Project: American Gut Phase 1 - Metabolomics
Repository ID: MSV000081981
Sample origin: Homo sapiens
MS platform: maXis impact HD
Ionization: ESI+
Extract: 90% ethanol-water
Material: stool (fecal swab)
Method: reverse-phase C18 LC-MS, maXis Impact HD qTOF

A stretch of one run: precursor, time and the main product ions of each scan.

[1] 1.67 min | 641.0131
"m/z","abundance"
"256.9501","29"
"258.0649","29"
"307.9591","52"
"309.9461","30"
"311.0277","42"
"328.8596","51"
"365.1124","29"
"369.0138","44"
"452.4850","32"
"464.9843","25"
"466.7577","62"
"488.7741","51"
"490.7976","32"
"520.9957","29"
"538.0081","45"
"580.8914","45"
"582.0202","26"
"594.1106","22"
"617.9691","23"
"637.8254","33"
"638.0433","27"
"641.0085","100"

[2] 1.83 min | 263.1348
"m/z","abundance"
"261.1319","100"
"263.1358","33"

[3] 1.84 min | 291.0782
"m/z","abundance"
"97.0780","10"
"114.0903","6"
"117.9954","6"
"127.0431","12"
"133.0184","11"
"158.9285","10"
"159.0351","15"
"177.0446","18"
"189.0963","6"
"191.0241","11"
"195.0505","9"
"203.0552","5"
"205.0444","8"
"221.0691","31"
"228.8934","16"
"233.0702","13"
"233.0962","13"
"260.0449","8"
"261.1314","10"
"263.8972","7"
"265.0957","7"
"274.1173","13"
"282.9548","8"
"284.0868","7"
"289.0936","89"
"289.2078","8"
"291.0798","100"

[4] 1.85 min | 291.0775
"m/z","abundance"
"89.0630","9"
"123.0431","9"
"142.0820","11"
"155.0376","11"
"160.0434","9"
"177.0417","16"
"183.8876","14"
"184.9586","9"
"189.0408","11"
"195.0346","10"
"199.0401","9"
"204.0633","14"
"205.0128","11"
"221.0367","15"
"221.0769","10"
"224.9774","10"
"226.1129","13"
"230.0993","9"
"230.9568","9"
"248.0880","9"
"249.0411","17"
"262.0153","12"
"263.0202","16"
"265.0865","9"
"277.9302","16"
"289.0912","56"
"289.1700","13"
"291.0802","100"

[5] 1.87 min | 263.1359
"m/z","abundance"
"261.1310","100"
"263.1347","25"

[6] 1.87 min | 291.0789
"m/z","abundance"
"105.0237","7"
"116.9638","7"
"133.0166","12"
"156.0381","9"
"159.0422","8"
"178.0459","16"
"179.0000","7"
"181.0405","13"
"182.9999","7"
"189.0451","15"
"195.0574","16"
"196.1032","7"
"206.0335","9"
"213.0677","6"
"223.0653","6"
"227.1993","8"
"231.0845","7"
"244.0219","10"
"247.0316","13"
"247.0831","6"
"249.0546","9"
"251.0776","13"
"262.0217","7"
"263.0164","6"
"265.0929","14"
"273.1222","6"
"289.0889","79"
"291.0822","100"

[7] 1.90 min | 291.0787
"m/z","abundance"
"111.0588","9"
"133.0184","19"
"143.0920","9"
"151.0268","16"
"159.0312","9"
"173.9993","12"
"179.0028","29"
"181.0356","7"
"183.0215","10"
"184.0259","10"
"197.0589","10"
"201.0221","10"
"208.0497","11"
"222.0686","11"
"227.2056","12"
"230.1030","9"
"231.0839","10"
"232.0855","9"
"239.0281","11"
"245.0815","13"
"246.0884","11"
"247.0542","14"
"257.0497","10"
"270.0465","10"
"273.1236","8"
"286.8301","10"
"288.2146","12"
"289.0898","100"

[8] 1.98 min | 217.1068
"m/z","abundance"
"88.0691","8"
"113.0496","7"
"128.0744","9"
"146.0609","7"
"154.1203","13"
"157.9501","6"
"163.1039","7"
"172.1270","12"
"176.9320","6"
"178.0842","5"
"180.0983","7"
"189.0443","8"
"190.1421","10"
"198.1109","16"
"204.0513","8"
"207.0072","6"
"213.9734","8"
"217.1053","100"

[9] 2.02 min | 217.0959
"m/z","abundance"
"85.0130","7"
"100.0774","11"
"116.0674","12"
"120.0798","12"
"144.0803","100"
"145.0851","9"
"151.9372","9"
"153.9552","12"
"170.9158","10"
"176.0646","9"
"177.0104","9"
"183.0960","13"
"193.0334","11"
"194.1165","12"
"200.0735","13"

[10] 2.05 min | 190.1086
"m/z","abundance"
"88.9528","10"
"98.0598","9"
"101.0595","12"
"116.0462","5"
"116.0712","100"
"117.0737","12"
"119.0508","8"
"121.0518","7"
"126.9492","6"
"134.0829","36"
"135.0852","10"
"136.0469","9"
"136.9912","6"
"144.9604","10"
"148.0404","7"
"153.0284","8"
"167.9483","12"
"167.9809","19"
"171.0601","12"
"174.0583","7"
"179.1203","8"
"180.0510","6"
"190.1070","20"

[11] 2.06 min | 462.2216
"m/z","abundance"
"104.0510","5"
"111.0564","5"
"126.0560","5"
"127.0859","11"
"145.0658","5"
"147.0812","5"
"192.1036","5"
"199.1455","4"
"208.1445","4"
"215.0851","7"
"216.0869","5"
"221.0144","5"
"224.1373","4"
"235.0465","4"
"251.0170","5"
"266.1101","4"
"267.9516","5"
"272.2248","4"
"315.1404","6"
"318.1345","4"
"335.1183","4"
"361.0381","4"
"387.9903","4"
"406.1886","5"
"407.0911","4"
"460.1634","5"
"460.2343","5"
"462.2195","100"

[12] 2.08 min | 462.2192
"m/z","abundance"
"144.1231","8"
"155.1257","6"
"159.0591","8"
"160.0417","5"
"183.1153","9"
"184.0657","8"
"193.0486","8"
"236.1888","8"
"268.9375","6"
"281.1254","5"
"283.1821","5"
"294.7488","5"
"316.9977","8"
"320.1442","17"
"327.8134","5"
"339.1701","6"
"340.2218","5"
"340.9955","6"
"345.1288","5"
"360.0908","6"
"361.1192","9"
"362.1474","5"
"369.0552","9"
"380.4377","10"
"397.1260","5"
"409.0680","7"
"442.1286","5"
"462.2251","100"

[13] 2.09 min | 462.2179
"m/z","abundance"
"126.0497","5"
"126.0957","5"
"156.0921","4"
"176.0827","5"
"182.0741","5"
"184.0512","7"
"184.1179","5"
"198.0877","6"
"215.0890","6"
"232.1030","5"
"261.1220","4"
"263.9164","6"
"269.2952","5"
"282.1191","4"
"283.1734","13"
"288.0883","6"
"303.0558","5"
"320.1414","5"
"337.1712","7"
"357.1084","5"
"361.1804","8"
"375.9861","5"
"387.1215","4"
"390.1726","9"
"413.0464","6"
"445.2021","5"
"447.1854","5"
"462.2215","100"

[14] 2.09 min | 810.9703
"m/z","abundance"
"126.0535","12"
"128.0708","29"
"146.0838","11"
"168.0658","30"
"170.0803","57"
"171.0944","13"
"187.0692","14"
"188.0932","100"
"204.0893","24"
"218.0699","18"
"265.1128","14"
"358.9953","11"
"377.0524","10"
"385.1266","9"
"413.0323","14"
"437.1616","11"
"443.9640","10"
"460.9972","10"
"489.0914","17"
"506.1998","10"
"533.5952","11"
"547.2050","12"
"564.0143","18"
"571.1644","11"
"608.2133","12"
"621.0849","10"
"699.1116","11"
"717.1214","11"

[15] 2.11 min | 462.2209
"m/z","abundance"
"112.0410","5"
"123.0769","5"
"127.0888","5"
"158.9334","6"
"161.0757","5"
"165.1157","5"
"183.1146","16"
"207.1061","6"
"209.0914","5"
"215.1307","5"
"221.0003","5"
"221.0774","6"
"227.1248","6"
"228.1134","7"
"242.9574","6"
"255.0377","6"
"271.2132","8"
"283.1728","11"
"293.0679","6"
"327.1219","9"
"334.6837","7"
"336.1628","5"
"339.1066","5"
"351.1733","7"
"406.1994","21"
"417.2112","8"
"444.2159","6"
"462.2216","100"

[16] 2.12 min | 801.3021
"m/z","abundance"
"191.0337","6"
"197.1157","4"
"205.0504","4"
"215.0513","5"
"227.0596","5"
"279.1132","5"
"293.0698","35"
"311.0784","79"
"312.0855","7"
"313.0900","5"
"329.0576","5"
"329.0930","45"
"331.0958","5"
"333.0834","5"
"502.2237","6"
"529.1795","7"
"533.3248","6"
"544.1577","6"
"545.1378","5"
"547.1849","100"
"548.1878","37"
"549.1959","51"
"550.2015","11"
"565.1949","49"
"566.2029","27"
"567.2138","15"
"568.2277","6"
"801.2982","9"

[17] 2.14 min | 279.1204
"m/z","abundance"
"115.0540","12"
"117.0631","6"
"145.0619","6"
"153.0770","8"
"161.0630","10"
"174.1066","7"
"181.0281","7"
"181.1304","27"
"196.0299","8"
"219.1069","11"
"221.0622","12"
"227.0551","7"
"235.0236","12"
"241.0387","7"
"243.9892","7"
"274.8897","5"
"277.1035","45"
"279.1210","100"

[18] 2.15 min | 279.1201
"m/z","abundance"
"89.0595","22"
"92.0659","8"
"109.1069","6"
"119.0887","5"
"123.0793","4"
"133.0861","4"
"145.1044","6"
"148.0938","4"
"168.0759","6"
"181.1323","14"
"197.0497","6"
"200.8742","8"
"203.0332","4"
"205.0388","4"
"206.0190","7"
"223.0264","6"
"235.1782","6"
"239.1453","5"
"241.0389","5"
"259.1081","5"
"277.0989","20"
"279.1200","100"

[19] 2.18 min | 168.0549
"m/z","abundance"
"84.9608","6"
"97.0631","2"
"100.9930","1"
"104.1175","2"
"111.0850","4"
"113.0354","4"
"117.0399","4"
"121.1030","1"
"122.0410","1"
"125.0282","1"
"125.0657","4"
"126.0442","11"
"133.0211","1"
"133.0323","2"
"133.0677","1"
"135.0484","2"
"139.0535","14"
"144.0015","1"
"146.0475","2"
"147.0398","2"
"148.0583","7"
"150.0932","1"
"151.0931","1"
"154.0584","2"
"155.0484","7"
"163.0291","2"
"168.0556","100"

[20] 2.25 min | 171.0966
"m/z","abundance"
"82.0640","5"
"83.0797","3"
"95.0465","4"
"96.0452","2"
"110.0583","3"
"111.0552","3"
"114.0463","3"
"115.0543","4"
"118.0657","3"
"126.0895","2"
"127.0716","3"
"129.9307","2"
"131.9282","2"
"140.0487","3"
"146.0640","2"
"147.9901","5"
"148.0177","6"
"150.0177","2"
"150.0641","2"
"152.1055","5"
"153.0921","2"
"156.1093","4"
"156.1326","3"
"158.0602","6"
"159.0640","3"
"160.0751","5"
"165.0037","3"
"171.0962","100"

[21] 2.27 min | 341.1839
"m/z","abundance"
"120.0840","7"
"128.1442","5"
"139.0848","6"
"140.0714","5"
"144.0793","6"
"147.0102","7"
"160.0750","5"
"164.0685","5"
"172.0806","7"
"173.0890","7"
"195.1041","7"
"198.0922","9"
"200.1416","6"
"205.0407","6"
"205.9064","6"
"221.0593","5"
"226.1025","6"
"228.1116","5"
"239.0677","5"
"241.1312","8"
"243.0579","6"
"261.0938","6"
"304.6732","7"
"315.0780","7"
"322.1884","7"
"324.1783","7"
"339.2229","9"
"341.1855","100"

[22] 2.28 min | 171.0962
"m/z","abundance"
"84.9579","6"
"110.0928","4"
"112.0746","4"
"120.0263","5"
"126.0921","20"
"130.0075","4"
"135.0360","9"
"136.0782","13"
"146.0606","4"
"147.0708","6"
"147.9872","6"
"148.0107","6"
"149.9388","5"
"159.0645","4"
"171.0982","100"

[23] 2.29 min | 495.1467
"m/z","abundance"
"113.0609","6"
"136.0792","4"
"141.0901","3"
"151.0885","4"
"155.0023","3"
"168.0680","3"
"182.0923","2"
"196.0415","4"
"212.1182","4"
"218.0754","3"
"242.0473","3"
"265.1108","3"
"269.0775","3"
"269.9165","4"
"281.0794","3"
"321.2096","3"
"375.2043","8"
"377.1643","3"
"381.1221","3"
"404.1192","3"
"405.1755","3"
"407.0649","3"
"408.0100","3"
"427.1707","3"
"433.0132","3"
"439.0948","3"
"484.5435","3"
"495.1467","100"

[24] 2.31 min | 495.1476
"m/z","abundance"
"89.0564","2"
"120.0798","3"
"142.9383","5"
"171.1141","2"
"182.0827","2"
"188.0912","3"
"213.1061","3"
"235.0650","3"
"239.0902","3"
"300.1549","3"
"326.0778","3"
"349.1707","4"
"353.0859","2"
"375.1242","3"
"375.1984","12"
"377.0273","3"
"377.2317","4"
"386.1819","3"
"393.1598","3"
"408.2209","3"
"411.1078","3"
"416.2106","6"
"417.1858","3"
"439.0627","3"
"449.7749","3"
"492.2863","3"
"493.2380","4"
"495.1482","100"

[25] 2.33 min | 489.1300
"m/z","abundance"
"79.0534","11"
"99.0453","10"
"123.0773","19"
"170.9022","12"
"205.1103","10"
"207.0546","22"
"215.1361","11"
"233.0702","11"
"253.0645","10"
"271.1161","14"
"273.1599","12"
"276.9750","12"
"277.0976","10"
"289.0809","10"
"321.1210","15"
"346.1184","11"
"354.1802","10"
"356.0803","11"
"371.2525","10"
"393.2094","67"
"407.1924","18"
"408.1939","12"
"418.7069","11"
"423.2219","16"
"427.0281","12"
"452.1517","11"
"487.1786","14"
"489.1321","100"

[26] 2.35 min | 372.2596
"m/z","abundance"
"88.0493","4"
"89.0625","17"
"116.0775","5"
"133.0879","39"
"134.9819","4"
"149.0391","7"
"168.0887","5"
"176.0632","6"
"178.1201","10"
"183.0754","4"
"189.1647","4"
"193.0616","9"
"195.0716","7"
"215.9453","5"
"218.0297","4"
"227.0396","5"
"231.1532","4"
"297.3621","5"
"327.2022","100"
"328.2029","19"
"328.3698","6"
"329.2096","5"
"351.1602","26"
"352.1637","8"
"353.1684","5"
"355.1571","7"
"372.2570","58"

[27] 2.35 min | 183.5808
"m/z","abundance"
"126.0455","14"
"139.0530","29"
"141.9604","5"
"145.0185","15"
"148.0573","10"
"161.0658","100"
"163.0279","21"

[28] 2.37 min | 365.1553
"m/z","abundance"
"305.1573","15"
"363.1628","100"
"365.1588","24"

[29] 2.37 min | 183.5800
"m/z","abundance"
"100.9905","5"
"113.0390","8"
"126.0443","23"
"139.0513","43"
"143.0027","4"
"145.0166","17"
"148.0574","20"
"161.0651","100"
"162.0666","9"
"163.0272","21"
"181.0387","16"

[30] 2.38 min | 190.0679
"m/z","abundance"
"115.0069","4"
"126.0442","19"
"135.0489","3"
"139.0511","17"
"147.0389","5"
"148.0551","14"
"159.0355","3"
"161.0644","70"
"168.0559","14"
"179.0010","4"
"181.0381","3"
"190.0684","100"
